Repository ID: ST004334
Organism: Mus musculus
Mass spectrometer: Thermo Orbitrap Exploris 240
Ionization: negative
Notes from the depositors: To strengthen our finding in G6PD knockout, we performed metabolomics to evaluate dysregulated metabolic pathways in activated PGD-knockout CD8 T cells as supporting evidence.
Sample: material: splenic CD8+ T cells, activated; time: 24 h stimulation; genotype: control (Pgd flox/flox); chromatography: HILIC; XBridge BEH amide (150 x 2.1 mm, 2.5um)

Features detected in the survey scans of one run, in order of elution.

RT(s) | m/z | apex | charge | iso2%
631 | 291.145 | 1.3e5 | 1 | -
631 | 322.083 | 1.1e5 | 1 | 47
631 | 676.196 | 1.1e5 | 2 | -
631 | 155.046 | 1.0e5 | - | -
631 | 145.014 | 8.8e4 | - | -
631 | 306.040 | 8.0e4 | 1 | -
631 | 366.946 | 7.9e4 | - | -
631 | 250.021 | 6.2e4 | - | -
631 | 242.044 | 5.9e4 | - | -
631 | 127.051 | 5.3e4 | - | -
631 | 298.072 | 5.3e4 | - | -
631 | 108.979 | 5.2e4 | - | -
631 | 168.981 | 5.1e4 | - | -
631 | 117.019 | 5.0e4 | - | -
631 | 289.129 | 4.9e4 | - | -
631 | 215.093 | 4.9e4 | - | -
631 | 205.108 | 4.6e4 | - | -
631 | 154.966 | 4.3e4 | - | -
631 | 171.041 | 4.2e4 | - | -
631 | 283.119 | 3.6e4 | - | -
632 | 125.011 | 7.2e5 | 1 | 4
632 | 187.098 | 4.2e5 | 1 | -
632 | 279.053 | 2.9e5 | 1 | 10
632 | 624.067 | 2.8e5 | 1 | 20
632 | 144.013 | 2.4e5 | - | -
632 | 165.040 | 2.2e5 | 1 | -
632 | 74.007 | 2.2e5 | - | -
632 | 206.011 | 2.2e5 | 1 | 29
632 | 164.000 | 2.1e5 | - | -
632 | 374.035 | 1.9e5 | - | -
632 | 263.114 | 1.9e5 | 1 | -
632 | 75.009 | 1.8e5 | - | -
632 | 77.007 | 1.4e5 | - | -
632 | 79.957 | 1.3e5 | - | -
632 | 171.066 | 1.3e5 | - | -
632 | 180.034 | 1.1e5 | - | -
632 | 200.986 | 1.1e5 | - | -
632 | 286.978 | 9.0e4 | - | -
632 | 226.083 | 8.8e4 | - | -
632 | 185.082 | 7.2e4 | - | -
632 | 476.083 | 6.6e4 | - | -
632 | 256.094 | 6.0e4 | - | -
632 | 278.057 | 5.8e4 | - | -
632 | 100.023 | 5.1e4 | - | -
632 | 247.119 | 4.9e4 | - | -
632 | 277.129 | 4.7e4 | - | -
632 | 641.091 | 4.5e4 | - | -
632 | 200.068 | 3.7e4 | - | -
632 | 313.017 | 3.6e4 | - | -
632 | 287.150 | 3.5e4 | - | -
633 | 125.007 | 2.1e5 | - | -
633 | 159.041 | 1.6e5 | - | -
633 | 749.081 | 1.5e5 | 1 | 28
633 | 227.691 | 9.4e4 | - | -
633 | 874.096 | 8.3e4 | 1 | 32
633 | 321.026 | 8.1e4 | - | -
633 | 771.064 | 4.9e4 | - | -
634 | 124.011 | 1.8e5 | 1 | 87
634 | 202.079 | 1.1e5 | - | -
634 | 646.049 | 6.7e4 | - | -
634 | 124.013 | 4.3e4 | - | -
635 | 94.981 | 7.2e5 | - | -
635 | 165.041 | 2.8e5 | 1 | -
635 | 99.045 | 2.3e5 | - | -
635 | 357.108 | 1.4e5 | 1 | -
635 | 72.993 | 1.2e5 | - | -
635 | 76.970 | 7.7e4 | - | -
635 | 396.018 | 7.1e4 | - | -
635 | 179.038 | 6.7e4 | - | -
635 | 482.123 | 3.9e4 | - | -
635 | 411.126 | 3.7e4 | - | -
636 | 418.000 | 1.0e5 | - | -
636 | 239.004 | 6.2e4 | - | -
636 | 334.082 | 5.0e4 | - | -
636 | 378.964 | 4.4e4 | - | -
636 | 146.082 | 4.0e4 | - | -
637 | 94.981 | 7.0e5 | - | -
637 | 297.973 | 9.2e4 | - | -
637 | 217.108 | 5.9e4 | - | -
637 | 343.006 | 5.8e4 | - | -
637 | 340.018 | 4.2e4 | - | -
639 | 125.900 | 2.0e5 | - | -
639 | 233.103 | 6.8e4 | - | -
639 | 269.965 | 3.7e4 | - | -
641 | 211.001 | 8.3e4 | 1 | -
641 | 198.075 | 7.8e4 | - | -
641 | 127.077 | 5.3e4 | - | -
642 | 165.020 | 2.8e5 | 1 | -
642 | 202.049 | 5.6e4 | - | -
644 | 119.017 | 2.0e5 | - | -
647 | 149.046 | 8.8e4 | - | -
650 | 172.958 | 4.6e5 | - | -
650 | 119.017 | 2.2e5 | - | -
650 | 188.940 | 1.4e5 | - | -
650 | 154.948 | 7.3e4 | - | -
650 | 204.913 | 5.0e4 | - | -
650 | 195.906 | 4.5e4 | - | -
650 | 208.935 | 4.3e4 | - | -
650 | 173.958 | 4.1e4 | 1 | -
650 | 100.986 | 3.9e4 | - | -
651 | 194.906 | 3.3e5 | - | -
651 | 196.995 | 1.7e5 | - | -
651 | 204.971 | 6.5e4 | - | -
651 | 181.010 | 5.9e4 | - | -
651 | 228.932 | 5.7e4 | - | -
653 | 101.025 | 3.7e5 | - | -
653 | 116.929 | 1.5e5 | - | -
654 | 161.046 | 1.5e5 | - | -
654 | 71.014 | 1.1e5 | - | -
654 | 236.953 | 4.4e4 | - | -
655 | 113.025 | 3.3e5 | - | -
655 | 217.039 | 3.1e5 | - | -
655 | 265.083 | 1.7e5 | 1 | -
655 | 173.082 | 1.4e5 | 1 | -
655 | 134.865 | 1.0e5 | - | -
657 | 217.030 | 6.3e5 | - | -
657 | 119.035 | 4.6e5 | - | -
657 | 125.900 | 2.2e5 | 1 | -
657 | 163.052 | 1.8e5 | - | -
657 | 145.042 | 1.3e5 | - | -
658 | 94.981 | 7.4e5 | - | -
658 | 115.031 | 2.7e5 | - | -
658 | 103.031 | 1.3e5 | - | -
659 | 123.902 | 3.6e5 | - | -
659 | 73.021 | 1.3e5 | - | -
659 | 278.982 | 6.4e4 | - | -
659 | 227.690 | 3.6e4 | - | -
660 | 121.042 | 6.1e4 | - | -
660 | 114.936 | 4.3e4 | - | -
661 | 181.077 | 1.9e5 | - | -
661 | 189.077 | 1.4e5 | 1 | -
661 | 182.066 | 1.2e5 | - | -
661 | 285.045 | 5.5e4 | - | -
661 | 203.054 | 5.2e4 | - | -
662 | 196.011 | 2.2e5 | - | -
662 | 371.135 | 2.2e5 | 1 | -
662 | 370.139 | 4.7e4 | - | -
662 | 263.075 | 4.0e4 | - | -
663 | 368.123 | 4.9e5 | 1 | 47
663 | 153.017 | 2.6e5 | 1 | -
663 | 376.073 | 1.8e5 | 1 | -
663 | 72.993 | 1.1e5 | - | -
663 | 253.057 | 8.1e4 | - | -
663 | 283.030 | 6.7e4 | - | -
663 | 145.062 | 5.9e4 | - | -
663 | 223.020 | 5.9e4 | - | -
663 | 463.093 | 4.3e4 | - | -
663 | 325.125 | 3.8e4 | - | -
664 | 128.035 | 2.4e5 | - | -
664 | 155.002 | 2.0e5 | - | -
664 | 308.099 | 1.2e5 | - | -
664 | 315.094 | 5.3e4 | - | -
665 | 73.021 | 4.3e5 | 1 | -
665 | 132.868 | 1.8e5 | - | -
665 | 151.052 | 5.2e4 | - | -
666 | 219.045 | 5.8e5 | - | -
666 | 103.031 | 4.1e5 | - | -
666 | 133.042 | 1.6e5 | - | -
666 | 136.863 | 5.1e4 | - | -
666 | 223.798 | 4.1e4 | - | -
667 | 135.030 | 6.0e5 | - | -
667 | 227.693 | 1.3e5 | - | -
667 | 378.080 | 5.5e4 | - | -
667 | 304.071 | 4.4e4 | - | -
667 | 127.897 | 4.4e4 | - | -
667 | 245.028 | 3.9e4 | - | -
667 | 362.136 | 3.6e4 | - | -
669 | 241.217 | 4.8e4 | - | -
670 | 87.045 | 1.7e5 | - | -
670 | 218.052 | 9.6e4 | - | -
671 | 157.123 | 1.0e5 | 1 | -
671 | 259.130 | 6.5e4 | - | -
672 | 85.029 | 5.7e5 | - | -
672 | 201.038 | 2.4e5 | - | -
672 | 323.074 | 1.7e5 | - | -
672 | 360.128 | 8.4e4 | - | -
672 | 145.051 | 7.9e4 | - | -
672 | 155.024 | 6.7e4 | - | -
672 | 363.140 | 5.6e4 | - | -
672 | 298.142 | 5.0e4 | - | -
672 | 310.106 | 3.9e4 | - | -
673 | 133.042 | 2.8e5 | - | -
673 | 114.056 | 2.5e5 | - | -
673 | 115.040 | 2.0e5 | - | -
673 | 361.132 | 1.6e5 | - | -
674 | 181.078 | 2.6e5 | - | -
674 | 296.135 | 2.0e5 | - | -
674 | 161.041 | 8.4e4 | - | -
674 | 181.085 | 6.2e4 | - | -
676 | 179.050 | 6.1e5 | 1 | 7
676 | 320.056 | 1.5e5 | - | -
676 | 101.022 | 1.4e5 | - | -
676 | 199.170 | 1.3e5 | - | -
676 | 107.035 | 9.7e4 | - | -
676 | 239.069 | 8.5e4 | - | -
676 | 187.042 | 7.5e4 | - | -
676 | 121.039 | 6.7e4 | - | -
676 | 143.031 | 4.6e4 | - | -
677 | 85.029 | 6.7e5 | - | -
677 | 151.052 | 1.9e5 | - | -
677 | 241.092 | 1.2e5 | - | -
677 | 156.991 | 1.1e5 | - | -
677 | 101.028 | 4.2e4 | - | -
677 | 81.035 | 4.1e4 | - | -
677 | 129.092 | 3.9e4 | - | -
678 | 125.024 | 4.4e5 | - | -
678 | 150.049 | 3.1e5 | - | -
678 | 321.080 | 2.8e5 | 1 | -
678 | 83.014 | 2.5e5 | - | -
678 | 271.095 | 1.2e5 | - | -
678 | 203.082 | 7.3e4 | - | -
678 | 194.013 | 7.1e4 | - | -
678 | 103.040 | 5.1e4 | - | -
678 | 74.033 | 5.1e4 | - | -
678 | 243.088 | 5.0e4 | - | -
678 | 182.064 | 4.9e4 | - | -
678 | 215.024 | 4.6e4 | - | -
680 | 269.088 | 3.7e5 | 1 | -
680 | 73.029 | 3.2e5 | - | -
680 | 227.693 | 2.2e5 | - | -
680 | 290.088 | 5.6e4 | - | -
680 | 277.033 | 5.1e4 | - | -
680 | 213.186 | 4.6e4 | - | -
680 | 398.040 | 3.8e4 | - | -
681 | 95.014 | 4.0e5 | 1 | 24
681 | 181.068 | 2.2e5 | - | -
681 | 359.133 | 8.6e4 | - | -
681 | 359.106 | 7.5e4 | - | -
681 | 119.038 | 6.8e4 | - | -
681 | 143.039 | 5.7e4 | - | -
681 | 127.001 | 4.7e4 | - | -
681 | 133.014 | 3.8e4 | - | -
682 | 85.029 | 7.2e5 | - | -
682 | 179.052 | 6.3e5 | - | -
682 | 125.024 | 4.3e5 | 1 | 29
682 | 75.009 | 1.2e5 | - | -
682 | 215.027 | 1.1e5 | - | -
682 | 97.029 | 1.0e5 | - | -
682 | 347.058 | 9.3e4 | - | -
682 | 161.050 | 6.8e4 | - | -
682 | 337.055 | 4.5e4 | - | -
682 | 99.009 | 4.0e4 | - | -
684 | 162.049 | 6.3e5 | 1 | -
684 | 202.079 | 4.9e5 | - | -
684 | 299.098 | 3.1e5 | 1 | 27
684 | 227.691 | 3.1e5 | - | -
684 | 179.063 | 2.5e5 | - | -
684 | 179.064 | 1.6e5 | - | -
684 | 86.033 | 1.5e5 | - | -
684 | 367.110 | 1.3e5 | - | -
684 | 179.046 | 1.2e5 | - | -
684 | 551.182 | 7.2e4 | - | -
684 | 89.021 | 6.1e4 | - | -
684 | 548.172 | 4.5e4 | - | -
684 | 641.091 | 4.5e4 | - | -
684 | 181.052 | 3.9e4 | - | -
684 | 325.077 | 3.5e4 | - | -
685 | 179.060 | 5.8e5 | 1 | 29
685 | 242.052 | 4.4e5 | - | -
685 | 175.025 | 3.4e5 | 1 | -
685 | 183.067 | 2.2e5 | - | -
685 | 381.100 | 2.1e5 | 1 | -
685 | 323.087 | 8.0e4 | - | -
685 | 239.084 | 8.0e4 | - | -
685 | 146.045 | 7.7e4 | - | -
685 | 113.027 | 7.6e4 | - | -
685 | 205.053 | 7.0e4 | - | -
685 | 161.051 | 6.5e4 | - | -
685 | 193.035 | 6.4e4 | - | -
685 | 145.040 | 6.1e4 | - | -
685 | 117.019 | 5.9e4 | - | -
685 | 419.139 | 4.2e4 | - | -
685 | 171.027 | 4.2e4 | - | -
685 | 243.049 | 3.5e4 | - | -
687 | 261.059 | 3.3e5 | 1 | 29
687 | 383.107 | 1.2e5 | - | -
687 | 441.122 | 1.1e5 | - | -
687 | 227.202 | 1.0e5 | - | -
687 | 443.128 | 8.2e4 | - | -
687 | 161.041 | 6.8e4 | - | -
687 | 116.035 | 6.5e4 | - | -
687 | 161.042 | 6.5e4 | - | -
687 | 233.155 | 3.8e4 | - | -
688 | 547.169 | 2.7e5 | - | -
688 | 175.061 | 1.1e5 | - | -
688 | 177.041 | 5.7e4 | - | -
690 | 368.114 | 4.3e5 | - | -
690 | 73.030 | 2.8e5 | - | -
690 | 549.175 | 2.5e5 | 1 | -
690 | 281.070 | 4.9e4 | - | -
690 | 179.072 | 3.6e4 | - | -
690 | 249.098 | 3.5e4 | - | -
691 | 244.059 | 1.3e5 | - | -
692 | 196.059 | 2.1e5 | - | -
692 | 205.072 | 1.5e5 | - | -
692 | 159.066 | 6.9e4 | - | -
692 | 215.040 | 6.8e4 | - | -
692 | 134.866 | 3.9e4 | - | -
694 | 112.986 | 2.9e5 | - | -
694 | 195.051 | 2.7e5 | 1 | -
694 | 165.040 | 1.7e5 | - | -
694 | 155.024 | 5.0e4 | - | -
694 | 548.179 | 4.0e4 | - | -
695 | 546.172 | 7.3e4 | - | -
697 | 295.067 | 2.0e5 | 1 | 26
697 | 115.005 | 8.1e4 | - | -
698 | 94.981 | 5.7e5 | - | -
698 | 283.030 | 7.7e4 | - | -
698 | 278.982 | 6.1e4 | - | -
698 | 131.046 | 3.7e4 | - | -
700 | 99.045 | 2.5e5 | - | -
700 | 238.093 | 1.9e5 | 1 | 22
700 | 286.060 | 4.2e4 | - | -
701 | 175.047 | 6.2e5 | 1 | -
701 | 132.042 | 5.9e5 | 1 | -
701 | 257.051 | 8.9e4 | - | -
701 | 89.035 | 5.9e4 | - | -
703 | 94.981 | 5.8e5 | - | -
703 | 136.997 | 3.8e4 | - | -
705 | 290.089 | 2.8e5 | 1 | -
708 | 157.051 | 5.8e4 | - | -
714 | 218.067 | 1.8e5 | 1 | -
714 | 167.997 | 3.8e4 | - | -
716 | 259.013 | 4.4e4 | - | -
718 | 302.046 | 1.5e5 | 1 | 4
719 | 134.895 | 4.4e4 | - | -
728 | 194.906 | 6.0e5 | - | -
728 | 117.020 | 2.4e5 | - | -
728 | 196.995 | 1.9e5 | - | -
728 | 188.940 | 1.7e5 | - | -
730 | 172.958 | 6.2e5 | - | -
730 | 181.010 | 9.5e4 | - | -
730 | 232.925 | 6.0e4 | - | -
730 | 246.981 | 5.0e4 | - | -
732 | 204.971 | 1.2e5 | - | -
732 | 228.932 | 8.0e4 | - | -
732 | 204.913 | 5.7e4 | - | -
732 | 270.943 | 5.6e4 | - | -
732 | 176.984 | 3.7e4 | - | -
734 | 116.929 | 2.0e5 | - | -
734 | 154.948 | 9.8e4 | - | -
734 | 173.958 | 5.9e4 | 1 | -
734 | 208.935 | 5.8e4 | - | -
734 | 114.936 | 4.7e4 | - | -
734 | 100.986 | 4.1e4 | - | -
734 | 174.955 | 3.7e4 | - | -
734 | 144.976 | 3.6e4 | - | -
736 | 232.979 | 4.6e4 | - | -
738 | 196.994 | 1.9e5 | - | -
741 | 188.057 | 3.3e5 | 1 | -
741 | 125.900 | 2.1e5 | - | -
741 | 195.051 | 1.6e5 | - | -
741 | 195.906 | 1.3e5 | - | -
741 | 272.883 | 9.0e4 | - | -
743 | 123.902 | 3.4e5 | - | -
743 | 73.030 | 3.3e5 | - | -
743 | 308.099 | 2.0e5 | 1 | -
743 | 190.016 | 1.2e5 | - | -
743 | 253.969 | 5.4e4 | - | -
743 | 189.077 | 5.4e4 | - | -
744 | 116.929 | 3.2e5 | - | -
744 | 130.051 | 3.1e5 | - | -
744 | 281.978 | 1.2e5 | - | -
744 | 236.953 | 1.0e5 | - | -
744 | 288.076 | 6.6e4 | - | -
744 | 359.123 | 6.5e4 | 1 | -
744 | 148.005 | 6.4e4 | - | -
744 | 230.008 | 5.2e4 | - | -
744 | 95.980 | 3.5e4 | - | -
746 | 108.013 | 7.0e5 | 1 | 3
746 | 239.014 | 9.6e4 | - | -
746 | 211.082 | 5.6e4 | - | -
746 | 117.014 | 4.9e4 | - | -
748 | 295.043 | 4.7e5 | 1 | 7
748 | 118.051 | 3.5e5 | - | -
748 | 221.004 | 1.2e5 | - | -
748 | 147.030 | 1.0e5 | - | -
748 | 270.003 | 7.6e4 | - | -
748 | 317.025 | 6.7e4 | - | -
748 | 89.025 | 5.5e4 | - | -
748 | 279.010 | 3.8e4 | - | -
749 | 99.009 | 5.8e5 | 1 | -
749 | 112.986 | 2.7e5 | - | -
749 | 202.079 | 1.7e5 | 1 | -
749 | 257.028 | 1.3e5 | - | -
749 | 216.945 | 1.3e5 | - | -
749 | 139.001 | 1.3e5 | - | -
749 | 248.021 | 1.1e5 | - | -
749 | 227.692 | 8.1e4 | - | -
749 | 641.091 | 5.0e4 | 1 | -
749 | 244.965 | 5.0e4 | - | -
749 | 199.022 | 4.6e4 | - | -
749 | 292.042 | 3.7e4 | - | -
750 | 155.002 | 2.1e5 | - | -
750 | 416.119 | 7.4e4 | 1 | -
750 | 270.060 | 6.5e4 | - | -
752 | 174.041 | 7.5e5 | - | -
752 | 123.902 | 3.9e5 | - | -
752 | 178.051 | 9.9e4 | - | -
752 | 298.093 | 5.7e4 | 1 | -
